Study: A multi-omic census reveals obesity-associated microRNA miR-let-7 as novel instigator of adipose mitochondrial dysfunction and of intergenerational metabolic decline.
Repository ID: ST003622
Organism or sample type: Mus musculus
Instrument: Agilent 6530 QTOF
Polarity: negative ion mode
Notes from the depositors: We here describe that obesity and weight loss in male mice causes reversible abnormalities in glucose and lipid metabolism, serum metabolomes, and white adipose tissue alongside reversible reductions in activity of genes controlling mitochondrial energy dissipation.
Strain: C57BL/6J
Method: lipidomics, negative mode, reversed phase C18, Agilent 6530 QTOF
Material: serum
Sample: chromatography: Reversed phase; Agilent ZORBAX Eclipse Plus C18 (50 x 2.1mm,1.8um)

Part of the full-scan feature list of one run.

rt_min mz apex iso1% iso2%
1.67 283.167 1.1e3 - -
1.67 379.245 1.1e3 - -
1.68 155.004 1.9e3 - -
1.68 538.997 1.6e3 - -
1.68 213.185 1.5e3 - -
1.68 146.970 1.3e3 - -
1.68 358.995 1.1e3 - -
1.69 341.111 2.4e3 - -
1.69 430.154 1.3e3 - -
1.69 349.242 1.2e3 - -
1.70 255.012 1.2e3 - -
1.70 202.036 1.1e3 - -
1.70 233.028 2.7e3 - -
1.71 401.136 1.9e3 - -
1.71 240.974 1.2e3 - -
1.72 422.147 1.5e3 - -
1.72 146.973 1.1e3 - -
1.73 374.993 2.5e3 - -
1.73 217.122 2.3e3 - -
1.73 283.036 1.3e3 - -
1.73 441.254 1.2e3 - -
1.74 309.175 2.8e3 - -
1.74 430.160 1.2e3 - -
1.74 253.034 1.1e3 - -
1.75 541.319 2.0e3 - -
1.75 101.000 1.9e3 - -
1.75 423.271 1.7e3 32 -
1.75 687.409 1.3e3 49 -
1.76 337.223 1.1e3 - -
1.77 197.963 2.2e3 - -
1.77 305.218 1.5e3 - -
1.80 225.003 2.8e3 - -
1.81 422.139 1.8e3 - -
1.81 96.968 1.1e3 - -
1.82 291.008 2.3e3 - -
1.82 300.008 1.8e3 - -
1.82 401.132 1.6e3 39 -
1.83 340.125 1.8e3 - -
1.83 335.032 1.5e3 - -
1.84 828.387 2.8e3 50 -
1.84 221.021 2.3e3 - -
1.84 275.199 1.8e3 - -
1.84 561.339 1.1e3 - -
1.85 253.030 1.8e3 - -
1.85 195.085 1.8e3 - -
1.85 283.034 1.7e3 - -
1.85 568.357 1.5e3 - -
1.85 1187.742 2.5e3 52 30
1.85 197.051 1.9e3 - -
1.85 642.396 1.7e3 - -
1.86 358.298 2.2e3 - -
1.86 636.350 2.2e3 41 -
1.86 301.004 2.1e3 - -
1.86 275.202 1.6e3 - -
1.86 303.000 1.5e3 - -
1.86 171.135 1.2e3 - -
1.86 501.261 1.2e3 - -
1.86 240.976 1.1e3 - -
1.86 293.047 1.1e3 - -
1.87 475.211 2.7e3 26 -
1.87 358.295 2.5e3 25 -
1.87 155.004 2.4e3 - -
1.87 904.373 2.0e3 50 -
1.87 121.032 1.9e3 - -
1.87 197.050 1.8e3 - -
1.87 463.287 1.7e3 - -
1.87 1269.746 1.6e3 70 -
1.87 910.390 1.6e3 59 -
1.87 612.387 1.4e3 - -
1.87 762.351 1.2e3 - -
1.88 822.369 2.7e3 48 -
1.88 300.008 1.9e3 - -
1.88 181.008 1.8e3 - -
1.88 269.088 1.5e3 - -
1.88 560.330 1.3e3 - -
1.88 352.211 1.3e3 - -
1.88 419.255 1.3e3 - -
1.88 640.341 1.2e3 - -
1.89 415.305 1.9e3 - -
1.89 234.976 1.8e3 - -
1.89 172.030 1.3e3 - -
1.89 252.204 1.2e3 - -
1.89 179.013 1.2e3 - -
1.89 203.030 1.2e3 - -
1.90 643.387 1.9e3 - -
1.90 556.327 1.7e3 50 -
1.90 333.204 1.7e3 - -
1.90 462.366 1.1e3 - -
1.90 160.060 1.1e3 - -
1.91 225.006 2.6e3 - -
1.92 437.289 2.3e3 - -
1.92 209.006 1.2e3 - -
1.92 447.205 1.2e3 - -
1.92 345.070 1.1e3 - -
1.93 497.293 1.5e3 - -
1.93 461.288 1.4e3 - -
1.93 375.175 1.3e3 - -
1.93 337.226 1.2e3 - -
1.94 335.034 1.6e3 - -
1.94 292.029 1.4e3 - -
1.94 482.152 1.4e3 - -
1.94 431.179 1.2e3 - -
1.94 720.411 1.1e3 - -
1.94 233.026 2.2e3 - -
1.94 253.032 1.7e3 - -
1.94 511.360 1.6e3 - -
1.94 209.004 1.5e3 - -
1.95 299.201 1.7e3 - -
1.96 381.215 1.1e3 - -
1.97 373.011 1.6e3 - -
1.97 219.002 1.5e3 - -
1.98 113.071 2.8e3 - -
1.98 221.017 2.1e3 - -
1.99 341.111 2.7e3 - -
1.99 337.224 1.4e3 - -
2.00 539.000 1.3e3 - -
2.00 563.315 1.1e3 - -
2.01 101.002 1.9e3 - -
2.01 277.187 1.2e3 - -
2.01 375.179 1.2e3 - -
2.02 239.200 2.0e3 - -
2.02 171.097 1.2e3 - -
2.04 234.977 1.7e3 - -
2.06 223.141 1.2e3 - -
2.09 217.122 2.2e3 - -
2.09 422.138 1.7e3 - -
2.09 325.179 1.3e3 - -
2.09 134.865 1.6e3 - -
2.10 376.101 2.1e3 - -
2.10 312.178 1.6e3 - -
2.10 415.308 1.4e3 - -
2.10 203.029 1.4e3 - -
2.10 339.213 1.1e3 - -
2.10 253.139 1.1e3 - -
2.11 467.193 1.7e3 - -
2.11 631.199 1.2e3 - -
2.12 473.211 3.1e3 26 -
2.12 385.189 1.9e3 - -
2.13 555.214 1.9e3 - -
2.13 363.175 1.7e3 - -
2.13 463.288 1.3e3 - -
2.13 599.359 1.3e3 59 -
2.13 217.165 1.3e3 - -
2.13 549.195 1.3e3 - -
2.13 311.170 1.3e3 - -
2.14 225.003 2.3e3 - -
2.14 376.103 1.7e3 - -
2.15 283.037 1.3e3 - -
2.16 155.005 1.8e3 - -
2.16 195.082 1.5e3 - -
2.17 197.048 1.6e3 - -
2.17 392.207 1.3e3 - -
2.18 221.014 1.9e3 - -
2.18 358.997 1.3e3 - -
2.19 197.963 2.6e3 - -
2.19 384.311 1.9e3 - -
2.19 441.255 1.1e3 - -
2.19 483.139 1.1e3 - -
2.20 337.221 1.3e3 - -
2.21 101.002 2.2e3 - -
2.21 132.867 1.5e3 - -
2.23 218.934 1.3e3 - -
2.24 299.259 3.1e3 24 -
2.24 197.050 1.7e3 - -
2.24 448.176 1.3e3 - -
2.25 703.003 1.2e3 - -
2.26 415.304 1.5e3 - -
2.27 381.249 1.3e3 - -
2.28 389.289 3.2e3 - -
2.28 401.134 1.6e3 - -
2.28 359.001 1.3e3 - -
2.28 419.315 1.2e3 - -
2.29 225.002 2.4e3 - -
2.29 217.122 2.2e3 - -
2.29 538.998 1.6e3 - -
2.29 422.145 1.6e3 - -
2.29 291.011 1.4e3 - -
2.29 523.225 1.3e3 - -
2.29 722.500 1.1e3 62 -
2.30 279.232 3.0e3 - -
2.30 441.234 2.6e3 - -
2.30 300.010 1.5e3 - -
2.31 306.025 1.6e3 - -
2.31 146.971 1.5e3 - -
2.31 523.233 1.2e3 - -
2.33 430.156 1.4e3 - -
2.33 422.140 1.7e3 - -
2.34 113.071 2.9e3 - -
2.34 383.221 1.5e3 - -
2.35 174.002 2.9e3 - -
2.35 171.094 1.1e3 - -
2.35 240.978 1.1e3 - -
2.35 203.031 1.1e3 - -
2.36 358.997 1.4e3 - -
2.36 203.028 1.2e3 - -
2.37 500.174 1.3e3 - -
2.37 585.342 1.3e3 - -
2.37 555.337 1.1e3 - -
2.38 455.106 1.2e3 - -
2.38 302.219 1.5e3 - -
2.38 265.212 1.1e3 - -
2.39 359.002 1.2e3 - -
2.40 597.395 1.8e3 - -
2.40 441.239 1.7e3 - -
2.41 340.125 1.6e3 - -
2.41 821.222 1.5e3 - -
2.41 377.098 1.3e3 - -
2.42 155.001 1.8e3 - -
2.42 523.254 1.3e3 - -
2.42 403.121 1.1e3 - -
2.43 1174.217 1.6e3 43 -
2.43 311.172 2.5e3 - -
2.43 276.992 2.3e3 - -
2.43 663.232 1.9e3 - -
2.43 694.428 1.6e3 - -
2.43 395.240 1.5e3 - -
2.43 447.230 1.4e3 - -
2.43 594.348 1.3e3 - -
2.43 352.211 1.3e3 - -
2.44 693.427 3.2e3 43 19
2.44 365.231 2.6e3 30 -
2.44 639.402 2.1e3 45 -
2.44 471.196 2.1e3 - -
2.44 739.217 2.0e3 30 -
2.44 403.209 1.3e3 - -
2.44 325.193 1.2e3 - -
2.44 630.318 1.2e3 - -
2.44 806.443 1.1e3 - -
2.45 657.216 3.2e3 33 -
2.45 351.196 3.0e3 - -
2.45 741.508 2.3e3 59 21
2.45 349.206 1.8e3 - -
2.45 687.410 1.6e3 49 -
2.45 769.414 1.4e3 - -
2.45 433.200 1.4e3 - -
2.45 851.417 1.3e3 51 -
2.45 823.513 1.2e3 60 -
2.45 477.237 1.1e3 - -
2.46 391.259 3.0e3 31 36
2.46 500.229 3.0e3 - -
2.46 775.434 1.6e3 - -
2.46 377.089 1.3e3 - -
2.46 430.157 1.3e3 - -
2.46 807.442 1.1e3 - -
2.46 431.168 1.1e3 - -
2.47 629.312 2.7e3 - -
2.47 577.318 2.7e3 45 -
2.47 321.205 2.1e3 - -
2.47 403.203 1.4e3 - -
2.47 745.234 1.1e3 - -
2.48 601.280 1.9e3 - -
2.48 551.285 1.5e3 - -
2.48 711.314 1.5e3 - -
2.48 447.224 1.3e3 - -
2.48 485.212 1.2e3 - -
2.48 953.598 1.1e3 66 -
2.48 466.480 1.7e3 - -
2.48 221.010 1.3e3 - -
2.50 533.292 1.1e3 - -
2.52 475.213 1.7e3 - -
2.52 655.421 2.6e3 53 29
2.54 454.118 1.6e3 - -
2.55 421.329 1.2e3 - -
2.55 377.095 1.2e3 - -
2.57 113.072 2.5e3 - -
2.57 218.934 1.3e3 - -
2.58 225.008 2.1e3 - -
2.58 283.037 1.3e3 - -
2.58 381.236 1.1e3 - -
2.58 388.027 1.1e3 - -
2.59 291.008 2.0e3 - -
2.59 179.056 1.6e3 - -
2.59 195.085 1.3e3 - -
2.59 134.865 1.2e3 - -
2.59 541.318 1.1e3 - -
2.60 307.227 1.4e3 - -
2.61 709.020 1.2e3 - -
2.62 158.938 1.5e3 - -
2.62 216.933 1.3e3 - -
2.64 323.219 2.9e3 27 -
2.64 627.017 2.2e3 - -
2.65 323.220 2.8e3 28 -
2.65 155.003 1.9e3 - -
2.65 500.179 1.1e3 - -
2.65 549.318 1.1e3 - -
2.66 337.229 2.1e3 - -
2.66 423.149 1.9e3 34 -
2.66 401.132 1.2e3 - -
2.67 448.175 1.8e3 - -
2.67 468.320 1.5e3 - -
2.67 195.085 1.2e3 - -
2.67 219.003 1.2e3 - -
2.67 541.365 1.1e3 - -
2.67 752.509 1.6e3 48 -
2.69 397.226 2.3e3 - -
2.69 121.032 1.7e3 - -
2.69 621.001 1.6e3 - -
2.70 233.031 1.9e3 - -
2.70 138.021 1.6e3 - -
2.70 266.152 1.1e3 - -
2.71 671.268 2.2e3 40 45
2.71 367.286 1.3e3 - -
2.71 203.029 1.1e3 - -
2.72 325.186 1.4e3 - -
2.72 381.230 1.4e3 - -
2.72 239.088 1.3e3 - -
2.72 734.500 3.2e3 54 -
2.72 282.252 1.6e3 - -
2.72 291.006 1.5e3 - -
2.73 475.211 1.5e3 - -
2.73 171.134 1.1e3 - -
2.74 778.525 2.0e3 72 -
2.74 497.291 1.2e3 - -
2.75 337.222 2.4e3 - -
2.75 291.200 2.4e3 - -
2.76 101.002 1.8e3 - -
2.76 523.361 1.8e3 - -
2.76 138.021 1.5e3 - -
2.76 352.215 1.2e3 - -
2.77 283.263 2.6e3 25 -
2.77 689.248 2.4e3 - -
2.77 320.998 1.2e3 - -
2.77 915.529 1.2e3 46 -
2.77 771.250 1.1e3 - -
2.78 822.495 1.5e3 - -
2.78 319.230 1.5e3 - -
2.78 339.197 1.3e3 - -
2.78 847.234 1.3e3 - -
2.79 665.432 2.6e3 55 -
2.79 421.248 2.3e3 - -
2.79 473.265 1.7e3 - -
2.79 965.678 1.5e3 - -
2.79 503.254 1.3e3 - -
2.79 541.218 1.3e3 - -
2.79 872.497 1.2e3 - -
2.79 668.410 1.2e3 - -
2.80 827.463 2.5e3 47 26
2.80 1038.738 2.4e3 63 32
2.80 497.211 2.3e3 - -
2.80 740.510 2.1e3 - -
2.80 1200.234 1.9e3 50 -
2.80 900.524 1.8e3 65 32
2.80 375.211 1.7e3 - -
2.80 903.454 1.6e3 61 -
2.80 429.222 1.5e3 - -
2.80 883.673 1.4e3 67 -
2.80 281.378 1.3e3 - -
2.80 909.467 1.3e3 71 -
2.80 421.323 1.1e3 - -
2.80 365.213 1.1e3 - -
2.81 821.492 3.1e3 - -
2.81 573.242 2.8e3 32 -
2.81 415.299 2.5e3 - -
2.81 459.212 2.4e3 32 -
2.81 793.461 2.4e3 - -
2.81 794.471 2.1e3 - -
2.81 848.530 1.7e3 67 -
2.81 620.367 1.4e3 - -
2.81 823.499 1.4e3 47 -
2.81 901.521 1.3e3 46 -
2.81 713.443 1.2e3 - -
2.81 463.207 2.3e3 - -
2.81 347.220 2.2e3 - -
2.81 769.460 2.0e3 - -
2.81 677.449 1.8e3 50 -
2.81 412.210 1.6e3 - -
2.81 765.232 1.6e3 - -
2.81 469.263 1.4e3 - -
2.81 760.511 1.2e3 - -
2.81 219.007 1.2e3 - -
2.81 851.466 1.1e3 - -
2.82 653.453 2.9e3 55 -
2.82 461.225 1.6e3 - -
2.82 543.225 1.2e3 - -
2.82 668.402 1.2e3 - -
2.82 511.225 1.2e3 - -
2.83 495.367 2.3e3 35 -
2.83 689.427 1.8e3 42 -
2.83 339.203 1.3e3 - -
2.83 692.410 1.2e3 - -
2.84 388.216 2.1e3 - -
2.84 441.250 1.6e3 - -
2.84 631.245 1.6e3 - -
2.84 371.221 1.2e3 - -
2.84 446.329 1.1e3 - -
2.86 403.003 1.1e3 - -
2.87 349.236 3.2e3 28 -
2.87 729.454 1.4e3 - -
2.87 340.125 1.2e3 - -
2.88 956.975 1.5e3 - -
2.88 479.370 1.5e3 - -
2.88 983.011 1.3e3 - -
2.88 431.230 1.3e3 - -
2.88 202.034 1.2e3 - -
2.88 216.935 1.2e3 - -
2.89 233.028 2.7e3 - -
2.90 844.535 1.8e3 69 35
2.90 158.937 1.3e3 - -
2.90 779.492 1.1e3 - -
2.91 337.230 3.0e3 - -
